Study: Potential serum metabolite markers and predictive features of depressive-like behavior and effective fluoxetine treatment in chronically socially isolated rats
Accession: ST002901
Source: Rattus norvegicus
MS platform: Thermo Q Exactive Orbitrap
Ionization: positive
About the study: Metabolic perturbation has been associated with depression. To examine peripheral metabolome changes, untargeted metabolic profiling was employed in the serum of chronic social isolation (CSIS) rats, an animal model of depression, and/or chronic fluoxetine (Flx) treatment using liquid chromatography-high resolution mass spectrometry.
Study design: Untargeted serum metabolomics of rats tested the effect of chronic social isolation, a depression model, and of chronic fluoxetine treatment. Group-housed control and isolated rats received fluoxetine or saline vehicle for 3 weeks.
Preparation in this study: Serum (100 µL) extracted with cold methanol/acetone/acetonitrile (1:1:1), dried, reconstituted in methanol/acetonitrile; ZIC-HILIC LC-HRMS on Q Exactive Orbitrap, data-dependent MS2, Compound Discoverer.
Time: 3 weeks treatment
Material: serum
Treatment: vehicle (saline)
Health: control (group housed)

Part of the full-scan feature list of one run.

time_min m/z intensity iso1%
8.33 770.5652 6.9e5 -
8.33 815.6311 6.7e5 -
8.33 822.5627 3.5e5 -
8.33 824.5762 3.0e5 -
8.33 91.9495 2.9e5 -
8.38 84.5079 1.4e6 -
8.38 184.0727 4.5e5 -
8.38 184.0645 2.0e5 -
8.38 84.0604 1.7e5 -
8.38 162.0580 1.4e5 -
8.44 744.5877 1.1e6 43
8.44 748.5809 6.8e5 56
8.44 522.2815 2.1e5 -
8.49 720.5514 1.7e6 -
8.49 802.5925 9.4e5 -
8.49 120.0754 7.7e5 -
8.49 718.5718 7.2e5 42
8.49 800.5762 6.4e5 -
8.49 133.1049 6.3e5 -
8.49 628.3815 1.3e5 -
8.49 110.5215 1.1e5 -
8.55 144.1016 1.5e6 -
8.55 143.1176 8.8e5 -
8.55 546.2815 8.6e5 -
8.60 146.0597 1.7e6 -
8.60 160.1157 9.3e5 -
8.60 830.5501 5.3e5 38
8.60 273.0524 3.5e5 -
8.60 858.5808 2.1e5 -
8.65 132.0953 1.5e6 -
8.65 132.0934 1.0e6 -
8.65 132.0855 5.4e5 -
8.65 132.0900 4.3e5 -
8.71 130.0971 1.2e6 -
8.71 166.0414 7.1e5 -
8.71 125.0150 6.8e5 -
8.71 221.1100 6.5e5 -
8.71 74.0963 5.6e5 -
8.71 67.0417 3.9e5 -
8.71 130.1588 3.1e5 -
